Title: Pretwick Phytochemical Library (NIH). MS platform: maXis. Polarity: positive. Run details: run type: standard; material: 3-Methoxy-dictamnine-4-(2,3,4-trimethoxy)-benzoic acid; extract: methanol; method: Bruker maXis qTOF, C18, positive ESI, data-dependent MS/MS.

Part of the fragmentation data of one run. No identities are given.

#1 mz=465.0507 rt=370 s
114.103 637
141.991 637
175.992 637
189.055 689
240.991 603
248.924 740
255.123 861
298.911 637
313.041 620
318.889 689
369.122 947
380.116 672
383.157 999
397.109 740

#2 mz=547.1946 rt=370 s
97.954 999
150.904 839
371.136 659
371.161 759
380.931 959
387.152 899
394.324 639
419.168 759
437.888 799
444.292 619
472.178 879
481.269 999
531.757 639
543.928 699

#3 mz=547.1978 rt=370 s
129.983 781
142.934 690
179.066 999
247.000 636
255.963 854
258.988 545
287.991 926
291.185 690
348.900 545
366.279 745
371.166 926
442.473 799
447.697 581
460.138 999

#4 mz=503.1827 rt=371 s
175.032 587
204.039 619
217.194 999
226.137 571
231.941 571
235.086 634
284.963 729
373.171 666
397.114 634
397.183 729
398.171 587
417.210 650
419.160 967
457.286 666

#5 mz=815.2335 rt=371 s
142.936 795
263.100 897
334.869 693
357.145 897
371.161 693
383.102 652
387.137 836
390.174 775
403.923 999
464.811 652
537.400 652
729.119 815
750.310 754
812.516 713

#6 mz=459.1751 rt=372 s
132.851 714
136.919 632
139.155 938
157.086 795
213.006 999
238.031 510
250.173 795
287.998 877
315.246 530
324.784 591
373.121 591
379.186 775
449.303 714
452.680 836

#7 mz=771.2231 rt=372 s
167.923 717
199.097 549
200.093 647
228.971 591
234.946 633
258.892 703
291.240 577
371.175 999
373.948 802
387.125 520
419.229 619
538.779 703
630.375 591
749.526 605

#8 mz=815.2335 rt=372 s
105.104 666
200.949 705
250.154 705
296.175 823
309.992 705
371.158 842
439.160 783
500.708 921
522.208 862
525.406 804
581.822 764
596.201 804
660.330 999
799.903 842

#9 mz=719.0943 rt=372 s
135.002 294
207.144 228
247.197 222
298.120 350
322.925 255
371.165 999
372.158 366
373.160 278
391.181 255
401.184 222
417.089 216
445.128 233
473.295 294
510.302 228

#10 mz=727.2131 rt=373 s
107.970 835
135.076 708
213.113 835
251.140 763
273.108 745
287.147 981
372.172 963
383.301 781
431.259 890
471.283 781
540.162 999
641.362 981
642.349 800
724.339 835

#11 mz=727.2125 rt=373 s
128.044 714
227.843 874
353.061 750
363.253 892
367.221 874
385.287 714
414.220 714
433.224 678
454.159 857
520.840 999
571.360 714
586.984 803
642.338 696
724.338 821

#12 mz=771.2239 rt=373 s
156.949 489
226.958 933
277.189 478
315.091 445
361.242 467
371.164 880
373.150 999
387.141 489
457.903 608
472.122 640
685.357 500
695.697 445
719.339 521
754.547 521

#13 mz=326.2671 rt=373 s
104.910 963
105.080 749
119.087 482
133.094 696
186.133 446
186.219 999
194.072 500
206.066 749
232.982 820
237.123 589
246.119 589
270.038 624
302.103 856
309.236 250

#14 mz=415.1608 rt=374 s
122.099 777
123.040 796
135.030 648
161.130 648
219.170 740
238.181 685
239.168 999
239.190 814
297.271 703
310.196 685
361.247 685
369.340 796
371.159 796
384.221 758

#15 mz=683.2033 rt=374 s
141.053 646
142.932 458
155.064 505
169.080 517
178.962 588
201.961 541
215.079 447
240.913 494
303.145 505
371.165 999
372.157 482
374.853 599
501.376 517
597.324 693

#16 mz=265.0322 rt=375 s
119.047 794
128.061 740
143.044 357
143.084 441
177.071 544
178.077 370
179.089 401
194.073 513
195.079 455
207.080 339
208.090 558
209.097 348
237.129 999
249.089 415

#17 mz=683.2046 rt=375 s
127.034 573
158.966 573
184.978 533
215.096 520
218.084 733
228.135 559
243.119 653
331.164 626
419.225 546
549.168 600
558.301 573
597.325 999
598.309 879
621.591 586

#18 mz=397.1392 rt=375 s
105.073 656
123.082 520
131.080 500
145.105 531
147.121 562
159.113 541
173.101 552
173.130 759
175.143 583
193.991 531
199.156 552
201.164 999
238.163 541
293.193 520

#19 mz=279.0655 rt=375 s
121.030 112
149.023 999
150.027 107

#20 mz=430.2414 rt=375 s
117.069 100
120.101 89
142.155 75
165.159 105
217.183 124
219.082 105
250.825 105
297.008 77
311.295 999
312.296 299
313.312 86
348.157 82
355.016 77
389.179 98

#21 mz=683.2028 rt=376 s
149.061 719
186.082 736
199.101 859
284.053 666
302.151 789
337.171 789
355.151 807
365.095 771
379.120 684
403.287 982
405.160 999
421.261 859
510.864 719
571.189 841

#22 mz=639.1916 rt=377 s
111.040 340
155.069 354
156.958 390
171.061 673
215.100 397
232.099 425
297.063 369
301.137 716
359.213 376
363.231 361
365.150 418
371.174 680
553.299 999
555.300 347

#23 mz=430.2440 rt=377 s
109.102 82
112.992 93
155.181 86
165.085 78
189.159 80
242.777 87
301.156 87
311.291 999
311.350 105
312.298 206
313.304 89
324.326 109
325.323 78
417.450 87

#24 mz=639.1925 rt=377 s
157.083 674
158.967 638
171.061 650
204.979 554
215.088 999
228.255 614
248.896 614
263.000 578
287.138 566
311.118 602
365.198 602
375.196 795
391.315 650
607.882 602

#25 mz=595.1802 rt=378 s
99.010 704
140.079 615
141.056 679
143.067 627
171.062 832
260.116 666
315.236 807
317.107 653
319.220 870
332.179 742
361.863 627
497.982 704
509.261 999
510.282 883

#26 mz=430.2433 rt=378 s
123.079 104
154.982 97
246.887 90
274.020 66
285.279 97
293.189 64
304.092 93
311.297 999
312.293 176
325.326 66
362.230 104
367.171 82
371.161 203
372.152 84

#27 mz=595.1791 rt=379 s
107.049 567
115.997 580
156.075 604
188.066 802
199.093 703
243.125 567
244.118 999
277.013 567
287.141 617
333.203 543
347.158 543
465.297 629
509.271 543
591.893 543

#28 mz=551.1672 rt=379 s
111.043 539
125.057 539
127.041 592
155.062 644
156.075 999
186.091 605
215.955 565
301.134 552
307.241 605
347.177 670
377.188 684
438.947 578
454.333 684
479.264 578

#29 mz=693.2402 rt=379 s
135.007 999
164.944 749
260.132 780
266.969 593
288.137 656
301.142 609
302.148 593
331.222 593
366.153 749
386.863 546
389.777 734
431.296 656
662.054 562
689.871 780

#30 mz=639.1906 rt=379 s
127.037 716
155.067 886
158.970 772
167.088 886
171.066 924
177.116 716
202.079 999
206.106 886
308.875 754
317.913 829
371.159 791
427.152 735
577.121 716
590.529 791

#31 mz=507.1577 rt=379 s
155.074 802
181.114 555
195.068 629
230.108 506
243.158 580
259.119 604
310.865 543
352.788 580
371.169 999
372.162 790
406.230 531
406.808 568
505.320 531
505.355 617

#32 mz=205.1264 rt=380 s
95.085 442
95.107 326
105.069 999
107.086 720
108.088 410
109.102 936
120.064 284
121.100 389
135.117 263
136.126 284
137.128 268
147.111 263
149.134 458
150.136 263

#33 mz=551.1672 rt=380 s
98.032 369
155.074 346
157.083 369
175.952 361
199.089 999
215.154 369
225.846 377
245.940 354
341.070 346
380.826 361
384.794 369
465.234 592
479.245 438
504.956 400

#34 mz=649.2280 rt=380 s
203.045 676
235.195 720
240.916 573
261.167 691
275.217 779
301.183 588
351.690 646
371.166 999
372.157 720
373.144 676
457.302 808
498.874 529
561.177 529
647.448 676

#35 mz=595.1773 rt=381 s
132.986 683
141.049 736
208.996 447
316.183 618
319.170 447
319.216 539
366.199 447
371.163 999
372.157 512
415.249 447
426.074 552
538.298 473
561.219 723
592.417 631

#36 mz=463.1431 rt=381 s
105.069 935
127.039 698
156.072 634
199.100 841
215.090 682
291.103 745
337.158 841
338.271 729
339.158 650
378.213 682
385.290 999
392.970 761
419.175 729
436.141 777

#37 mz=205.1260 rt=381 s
95.088 303
105.071 531
107.086 999
108.091 202
109.101 356
110.108 223
117.069 202
121.100 202
123.119 276
132.077 271
135.072 250
135.117 521
147.116 271
174.130 223

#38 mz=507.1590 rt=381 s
116.972 675
171.061 661
191.036 661
216.099 675
220.007 756
227.984 648
278.120 729
371.162 607
372.161 634
382.031 634
396.184 743
401.179 661
435.219 621
505.321 999

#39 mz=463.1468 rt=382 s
127.052 718
133.074 765
141.051 780
171.055 656
186.081 718
186.133 687
337.182 765
377.188 999
383.159 733
385.292 999
401.170 796
402.145 858
411.837 687
414.138 733

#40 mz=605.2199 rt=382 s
129.988 546
192.044 506
238.937 506
255.947 679
283.969 480
325.279 506
343.294 613
371.163 999
380.097 600
437.235 506
475.306 613
501.126 506
502.798 493
603.708 786

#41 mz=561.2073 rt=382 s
107.963 611
195.018 629
288.917 592
309.239 999
352.115 611
371.159 666
393.206 981
407.290 647
429.252 759
510.918 740
540.004 629
553.373 962
557.417 666
557.783 851

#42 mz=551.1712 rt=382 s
111.035 730
198.146 749
218.958 922
250.009 596
261.138 711
308.970 999
316.201 634
443.868 922
450.996 596
465.249 980
467.235 826
489.803 596
536.048 596
547.895 596

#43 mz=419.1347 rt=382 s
112.053 999
117.095 510
157.083 893
223.892 744
246.034 701
283.212 999
308.131 850
325.218 638
357.236 978
361.261 659
376.176 935
379.147 638
385.673 786
399.157 553

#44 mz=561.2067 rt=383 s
128.955 666
134.084 615
228.228 551
262.907 525
270.218 602
319.697 525
371.182 653
373.152 602
375.181 807
395.214 589
428.205 538
475.697 653
559.378 999
559.425 704

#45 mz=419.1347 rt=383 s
159.849 999
178.082 644
215.111 918
227.798 596
231.117 660
247.946 580
262.185 596
293.130 515
321.140 515
332.172 693
333.257 612
335.171 612
381.169 628
411.159 500

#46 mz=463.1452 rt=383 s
97.897 475
127.033 537
129.981 487
162.059 562
178.917 525
202.085 575
208.004 525
297.801 562
301.145 849
313.024 662
336.229 612
365.132 550
383.144 999
419.183 500

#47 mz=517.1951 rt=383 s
115.024 978
129.988 723
143.019 765
176.029 999
217.077 871
240.256 723
298.849 829
349.198 701
371.168 914
435.074 744
454.308 765
461.313 914
491.108 808
515.354 808

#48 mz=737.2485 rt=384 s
174.935 539
295.891 310
301.968 330
352.157 679
359.244 569
359.881 350
371.158 999
385.177 350
386.174 330
388.187 430
534.340 370
568.135 350
649.451 330
734.471 350

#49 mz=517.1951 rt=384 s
130.999 689
139.075 603
143.018 775
203.900 724
317.207 654
346.232 534
349.183 586
371.168 568
385.166 758
411.082 638
458.892 861
496.304 534
503.607 620
515.329 999

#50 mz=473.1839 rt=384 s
222.964 759
253.175 779
253.933 739
259.004 999
302.961 959
331.867 959
347.140 659
353.694 919
371.159 879
387.153 679
389.160 779
427.205 879
440.529 699
453.193 819

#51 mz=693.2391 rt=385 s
259.921 581
289.954 790
302.148 551
370.052 537
371.154 999
376.254 596
386.272 581
419.209 731
481.339 596
490.134 537
491.810 566
629.316 581
646.446 611
650.501 626

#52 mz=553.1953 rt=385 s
112.049 392
152.058 540
155.978 594
245.086 770
297.090 661
304.884 459
313.183 432
323.104 446
326.868 324
371.163 419
473.326 661
473.357 648
551.357 999
551.409 756

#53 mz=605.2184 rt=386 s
120.910 949
174.130 649
186.174 682
193.069 666
194.110 782
293.175 566
324.135 549
341.957 549
365.000 816
419.258 566
451.685 616
504.129 649
555.783 799
558.409 999

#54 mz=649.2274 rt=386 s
156.953 514
200.972 406
226.952 366
245.111 445
309.905 336
371.158 999
375.266 485
417.418 356
445.724 346
465.241 455
514.699 475
550.615 366
565.107 346
647.395 346

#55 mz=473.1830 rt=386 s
141.004 606
142.941 770
171.032 655
172.117 590
173.113 966
236.945 573
252.931 590
345.122 819
353.125 671
385.193 999
396.779 639
438.980 622
445.493 802
462.061 704

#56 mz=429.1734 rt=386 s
150.933 536
177.164 609
181.114 463
205.860 402
261.128 329
311.291 999
312.295 512
314.854 305
324.318 378
339.233 427
361.325 463
371.148 451
385.400 536
404.203 366

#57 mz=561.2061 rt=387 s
125.144 913
157.018 620
173.071 930
281.289 706
293.170 878
301.138 689
321.222 810
350.847 706
359.104 947
366.778 999
371.175 723
492.162 672
501.060 706
506.398 603

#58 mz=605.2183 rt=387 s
141.032 731
237.837 713
282.222 999
302.342 642
328.262 892
359.217 678
371.133 821
371.163 713
373.091 731
382.269 767
406.672 856
538.087 678
547.495 660
577.725 910

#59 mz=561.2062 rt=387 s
203.026 228
215.088 181
219.176 181
288.925 190
293.174 999
293.241 186
294.172 349
295.181 269
303.072 242
368.809 181
398.716 228
426.256 232
495.099 265
501.385 177

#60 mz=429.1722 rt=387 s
107.080 189
107.968 527
270.840 67
297.218 405
309.282 662
310.813 432
311.294 999
312.299 419
330.209 135
371.187 257
373.164 364
402.448 270

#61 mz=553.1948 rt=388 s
95.865 323
105.987 409
133.085 552
155.102 485
227.201 457
283.225 314
298.337 314
302.131 333
313.178 409
313.207 352
408.142 380
473.351 342
524.089 409
551.355 999

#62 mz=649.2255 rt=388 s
158.955 694
248.915 948
291.158 880
297.242 491
354.885 592
371.171 660
401.862 863
428.848 644
432.856 999
446.229 711
504.255 626
615.369 728
647.434 626
647.487 762

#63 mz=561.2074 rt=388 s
120.012 284
125.150 430
215.038 459
222.961 299
231.999 292
268.217 401
293.173 999
371.187 321
382.966 335
429.372 284
438.960 372
480.790 335
512.485 284
551.494 314

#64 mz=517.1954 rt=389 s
143.011 835
161.019 690
164.937 599
250.176 999
252.103 854
295.930 618
371.256 890
381.103 745
385.182 799
400.933 636
426.223 781
460.741 835
498.926 799
515.685 636

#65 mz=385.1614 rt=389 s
95.086 935
128.109 871
135.005 850
181.114 553
211.061 298
242.938 850
264.242 871
269.241 701
298.884 871
325.321 765
331.230 765
338.378 999
344.088 808
354.293 723

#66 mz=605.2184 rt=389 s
145.024 709
172.891 945
202.077 581
231.039 563
269.940 781
311.185 926
326.210 999
338.866 600
339.881 672
353.181 836
367.282 672
455.216 727
455.998 600
509.278 600

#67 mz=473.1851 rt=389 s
115.963 745
117.089 799
183.102 799
188.933 817
198.001 745
290.290 690
293.190 745
324.849 799
371.233 708
404.068 672
406.419 708
407.106 999
426.285 890
462.704 672

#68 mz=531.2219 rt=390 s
113.136 910
163.081 839
164.102 607
170.889 589
245.127 696
283.178 999
331.186 714
342.259 660
343.324 857
470.307 696
494.785 696
497.187 767
497.311 767
529.385 678

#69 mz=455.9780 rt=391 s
105.014 536
121.012 814
145.017 494
153.061 505
157.106 453
179.028 433
188.996 577
193.050 463
196.015 525
221.030 453
229.170 422
324.182 453
371.163 999
435.198 536

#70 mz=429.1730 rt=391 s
140.159 321
204.093 286
223.142 314
228.842 271
247.053 300
259.937 264
287.326 257
311.292 999
312.309 278
317.086 250
347.006 250
347.099 321
387.121 314
421.997 257

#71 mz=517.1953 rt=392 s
104.998 960
133.037 673
161.026 884
185.902 826
262.117 942
277.202 577
311.680 999
361.181 711
371.209 942
402.240 787
405.131 634
459.135 615
466.856 595
477.573 634

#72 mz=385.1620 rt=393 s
135.827 610
137.061 796
140.145 474
142.991 999
167.137 779
171.897 711
181.047 677
191.904 627
230.851 593
239.057 796
246.128 745
315.179 914
338.191 457
379.767 440

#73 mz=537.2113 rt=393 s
135.083 517
140.065 341
152.874 376
254.999 529
261.157 388
303.148 435
320.922 647
321.782 399
322.868 352
354.873 399
369.214 999
371.155 482
500.098 647
535.366 388

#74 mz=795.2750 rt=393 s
226.949 671
231.886 820
292.242 880
344.146 581
345.910 581
361.908 596
365.141 581
371.157 596
406.960 775
430.829 611
538.419 999
561.093 611
589.794 611
791.996 745

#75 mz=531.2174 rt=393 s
105.000 901
107.053 999
143.021 940
163.070 881
219.140 646
245.121 666
250.169 921
292.988 823
301.733 705
412.253 803
445.266 744
487.331 842
528.627 999
529.259 744

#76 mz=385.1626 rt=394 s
124.939 810
149.088 551
166.091 999
184.856 672
184.886 569
196.098 930
199.066 603
202.875 638
207.121 844
242.203 706
303.037 672
324.321 758
368.239 706
382.428 586

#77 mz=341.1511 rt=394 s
177.132 978
181.103 804
238.996 999
282.291 717
325.006 999

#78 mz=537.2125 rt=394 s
250.182 999
252.182 867
259.154 943
277.185 603
292.759 754
315.189 679
321.196 792
340.170 943
358.847 754
369.198 905
371.147 622
424.264 980
489.384 622
511.826 848

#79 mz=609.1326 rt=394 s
176.917 999
179.036 854
188.115 727
238.912 636
341.277 890
373.195 945
425.446 636
427.110 654
434.015 599
494.111 708
496.246 854
588.388 763
606.421 745
607.440 636

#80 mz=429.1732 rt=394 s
144.933 723
173.089 956
184.891 595
212.889 404
214.921 595
283.138 977
311.301 977
312.299 659
325.926 999
332.102 425
351.186 680
371.163 765
403.339 765
419.967 531

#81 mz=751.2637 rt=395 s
183.040 774
291.185 758
309.141 677
315.257 661
335.065 725
359.870 790
371.159 999
422.090 854
427.163 661
439.147 709
517.303 742
574.094 677
597.338 709
749.492 645

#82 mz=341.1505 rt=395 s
143.828 999
205.035 566
205.129 283
231.973 83
240.231 550

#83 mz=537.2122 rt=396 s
158.967 422
174.120 346
176.068 365
182.045 375
250.174 999
309.215 432
345.236 355
371.132 375
382.171 384
392.236 403
480.265 403
534.385 394
535.190 336
535.328 442

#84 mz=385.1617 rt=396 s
129.052 624
136.024 656
153.053 593
198.021 78
264.833 999
300.051 78
309.192 843
312.921 515
341.143 656
358.304 250
378.221 624
383.289 421

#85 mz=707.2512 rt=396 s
135.007 915
288.930 749
325.071 874
341.250 749
371.155 749
376.025 707
396.980 666
403.111 666
420.256 729
436.190 999
450.843 770
587.176 645
635.049 811
661.383 645

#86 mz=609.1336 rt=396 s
211.171 859
235.067 579
261.102 739
264.228 999
311.220 719
332.781 719
371.155 719
395.194 839
428.794 859
572.849 719
604.794 619
605.417 779
607.332 979
607.421 659

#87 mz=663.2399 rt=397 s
164.107 777
200.958 832
224.875 851
243.938 869
287.910 795
306.892 851
309.236 758
376.245 888
379.255 740
387.219 999
431.882 832
483.253 758
647.580 814
660.216 814

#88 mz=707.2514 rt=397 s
107.968 884
226.948 864
333.133 672
353.184 807
371.173 730
377.888 672
396.861 768
430.221 691
514.757 961
580.003 884
613.139 961
625.820 768
626.308 826
703.925 999

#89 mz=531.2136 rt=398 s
115.963 807
128.953 576
185.889 788
191.031 826
207.095 999
277.185 768
301.141 692
347.221 730
359.972 615
376.237 884
395.190 557
425.208 961
432.350 750
461.274 653

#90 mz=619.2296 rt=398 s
128.975 757
220.932 999
240.957 886
242.963 709
306.247 660
326.213 660
335.047 741
472.256 757
534.776 660
567.247 693
579.500 676
580.684 790
589.219 660
589.344 773

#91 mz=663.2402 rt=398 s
120.114 889
238.928 656
249.132 703
257.149 765
320.865 937
371.167 999
399.216 578
473.827 609
482.256 593
601.358 671
630.749 625
660.508 625
661.383 609
661.501 593
